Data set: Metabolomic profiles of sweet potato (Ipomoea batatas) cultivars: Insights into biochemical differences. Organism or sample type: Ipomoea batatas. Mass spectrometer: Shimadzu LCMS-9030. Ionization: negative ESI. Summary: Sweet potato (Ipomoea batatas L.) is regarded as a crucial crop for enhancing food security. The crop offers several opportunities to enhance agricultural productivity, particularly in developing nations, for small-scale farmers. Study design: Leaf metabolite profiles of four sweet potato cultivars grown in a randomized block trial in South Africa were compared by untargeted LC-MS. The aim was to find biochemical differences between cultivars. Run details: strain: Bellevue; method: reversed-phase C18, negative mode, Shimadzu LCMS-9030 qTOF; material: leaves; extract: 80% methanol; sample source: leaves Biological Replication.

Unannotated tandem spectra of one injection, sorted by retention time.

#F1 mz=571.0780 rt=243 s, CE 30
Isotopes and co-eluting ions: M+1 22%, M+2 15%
low abundance [0-10%] at m/z 241.0020, 329.1736, 329.1955, 571.0776.
less abundant [10-50%] at m/z 314.0435.
abundant [50-100%] at m/z 329.0675.

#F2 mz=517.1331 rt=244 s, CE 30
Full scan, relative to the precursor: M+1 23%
low abundance [0-10%] at m/z 133.0291, 134.0373, 161.1032, 174.0492, 175.0500, 180.0377, 181.0398, 191.0565, 192.0596, 193.0609, 354.0956, 355.0937, 431.1371.
less abundant [10-50%] at m/z 135.0443, 173.0452, 179.0345, 473.1465.
abundant [50-100%] at m/z 161.0241.

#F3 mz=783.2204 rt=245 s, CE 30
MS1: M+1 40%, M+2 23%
low abundance [0-10%] at m/z 266.9263, 266.9449, 266.9652, 267.1571, 267.1786, 267.3060, 267.3258, 267.7082, 267.8786, 267.8990, 268.0901, 268.1246, 268.2805, 353.0897.
abundant [50-100%] at m/z 267.0934.

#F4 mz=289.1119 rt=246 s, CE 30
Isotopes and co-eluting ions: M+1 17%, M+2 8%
abundant [50-100%] at m/z 289.1131.

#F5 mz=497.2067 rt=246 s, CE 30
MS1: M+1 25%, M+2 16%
low abundance [0-10%] at m/z 129.0189, 133.0287, 135.0472, 150.9686, 161.0238, 168.9806, 179.0336, 213.0083, 240.9994, 453.1805.
less abundant [10-50%] at m/z 177.0404, 256.9969.
abundant [50-100%] at m/z 497.2066.

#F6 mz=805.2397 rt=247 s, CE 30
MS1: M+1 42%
low abundance [0-10%] at m/z 289.2161.
abundant [50-100%] at m/z 289.1119.

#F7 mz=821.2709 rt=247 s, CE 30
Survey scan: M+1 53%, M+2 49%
low abundance [0-10%] at m/z 289.0721, 289.2283.
abundant [50-100%] at m/z 289.1118.

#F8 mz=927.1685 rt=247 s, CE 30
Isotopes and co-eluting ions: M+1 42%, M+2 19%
low abundance [0-10%] at m/z 289.1131, 315.1615, 409.0283, 410.0280, 411.0287, 411.1365.
abundant [50-100%] at m/z 315.0515, 395.0085.

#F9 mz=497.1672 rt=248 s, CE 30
low abundance [0-10%] at m/z 133.0291, 135.0447, 159.0301, 168.9816, 179.0348, 194.9956, 198.9931, 213.0077, 241.0002, 411.1693, 417.2384.
less abundant [10-50%] at m/z 177.0404, 453.1786.
abundant [50-100%] at m/z 161.0240, 256.9972.

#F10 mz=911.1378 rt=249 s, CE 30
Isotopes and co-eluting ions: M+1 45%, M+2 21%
low abundance [0-10%] at m/z 289.1129, 315.1635, 395.1259.
abundant [50-100%] at m/z 315.0509, 395.0085.

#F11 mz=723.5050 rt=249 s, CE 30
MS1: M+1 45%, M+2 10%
low abundance [0-10%] at m/z 289.1116, 677.3488, 677.6643.
abundant [50-100%] at m/z 677.4986.

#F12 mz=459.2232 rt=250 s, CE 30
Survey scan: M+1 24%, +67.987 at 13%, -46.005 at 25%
abundant [50-100%] at m/z 207.0245.

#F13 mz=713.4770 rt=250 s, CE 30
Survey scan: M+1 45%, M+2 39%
low abundance [0-10%] at m/z 289.1092, 497.6743, 677.4991.
abundant [50-100%] at m/z 713.4760.

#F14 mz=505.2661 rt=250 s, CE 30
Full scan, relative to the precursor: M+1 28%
abundant [50-100%] at m/z 300.0269.

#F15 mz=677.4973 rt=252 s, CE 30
low abundance [0-10%] at m/z 161.0240, 179.0346, 335.0788, 344.2647, 354.0857, 395.0038, 451.3257, 516.1208, 550.4305.
less abundant [10-50%] at m/z 353.0869, 515.1179.
abundant [50-100%] at m/z 677.4989.

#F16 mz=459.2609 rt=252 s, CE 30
abundant [50-100%] at m/z 371.2057.

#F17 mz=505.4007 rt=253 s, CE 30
less abundant [10-50%] at m/z 101.0236, 161.0448, 300.0271, 417.2495.
abundant [50-100%] at m/z 113.0238, 399.2381.

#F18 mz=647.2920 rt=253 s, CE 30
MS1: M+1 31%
less abundant [10-50%] at m/z 101.0234, 161.0224, 179.0560, 404.2952, 541.2991.
abundant [50-100%] at m/z 113.0238, 119.0345, 543.2860, 561.2939, 603.2791.

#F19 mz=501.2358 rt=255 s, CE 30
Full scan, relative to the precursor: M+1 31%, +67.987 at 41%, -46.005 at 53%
abundant [50-100%] at m/z 173.0441.

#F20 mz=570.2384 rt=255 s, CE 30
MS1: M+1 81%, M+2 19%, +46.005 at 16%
low abundance [0-10%] at m/z 343.7392, 384.2373.
less abundant [10-50%] at m/z 180.0651.
abundant [50-100%] at m/z 490.2815, 570.2389.

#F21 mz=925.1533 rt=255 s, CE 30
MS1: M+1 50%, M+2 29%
less abundant [10-50%] at m/z 329.0674.
abundant [50-100%] at m/z 409.0249.

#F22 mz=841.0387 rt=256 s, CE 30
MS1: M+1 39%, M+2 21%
low abundance [0-10%] at m/z 314.0450, 409.1255.
less abundant [10-50%] at m/z 431.0060.
abundant [50-100%] at m/z 329.0676, 409.0248.

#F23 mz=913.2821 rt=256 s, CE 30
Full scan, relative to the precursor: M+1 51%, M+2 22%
low abundance [0-10%] at m/z 298.9602, 410.0270, 411.0266.
less abundant [10-50%] at m/z 329.0664.
abundant [50-100%] at m/z 409.0242.

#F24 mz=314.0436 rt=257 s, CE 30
low abundance [0-10%] at m/z 171.0450, 175.0397, 199.0404, 201.0202, 215.0346, 226.0265, 227.0363, 243.0292.
less abundant [10-50%] at m/z 299.0200.
abundant [50-100%] at m/z 271.0247.

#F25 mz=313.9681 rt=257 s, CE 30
low abundance [0-10%] at m/z 171.0465, 175.0394, 187.0411, 201.0193, 215.0361, 242.0223, 270.0159, 270.9736, 282.0143.
less abundant [10-50%] at m/z 199.0401, 227.0343, 243.0303, 299.0202.
abundant [50-100%] at m/z 271.0252.

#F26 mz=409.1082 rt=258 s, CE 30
low abundance [0-10%] at m/z 298.9516, 329.0670.
less abundant [10-50%] at m/z 271.0251.
abundant [50-100%] at m/z 299.0201, 314.0437.

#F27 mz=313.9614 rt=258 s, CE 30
low abundance [0-10%] at m/z 133.0285, 151.0042, 171.0443, 187.0396, 198.0315, 201.0177, 215.0363, 227.0336, 243.0294, 270.0217.
less abundant [10-50%] at m/z 199.0402, 299.0205.
abundant [50-100%] at m/z 271.0253.

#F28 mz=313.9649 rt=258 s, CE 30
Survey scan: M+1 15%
low abundance [0-10%] at m/z 133.0305, 143.0500, 171.0451, 199.0415, 201.0178, 215.0347, 227.0369, 243.0303.
less abundant [10-50%] at m/z 299.0186.
abundant [50-100%] at m/z 271.0248.

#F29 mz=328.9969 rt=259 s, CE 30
low abundance [0-10%] at m/z 199.0391, 215.0321, 227.0343, 243.0299, 269.0456, 271.1247, 285.0407.
less abundant [10-50%] at m/z 314.0433.
abundant [50-100%] at m/z 271.0249, 299.0200.

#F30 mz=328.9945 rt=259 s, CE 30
low abundance [0-10%] at m/z 187.0393, 215.0356, 227.0368, 243.0296, 271.1212, 285.0401, 314.0417.
abundant [50-100%] at m/z 271.0245, 299.0199.
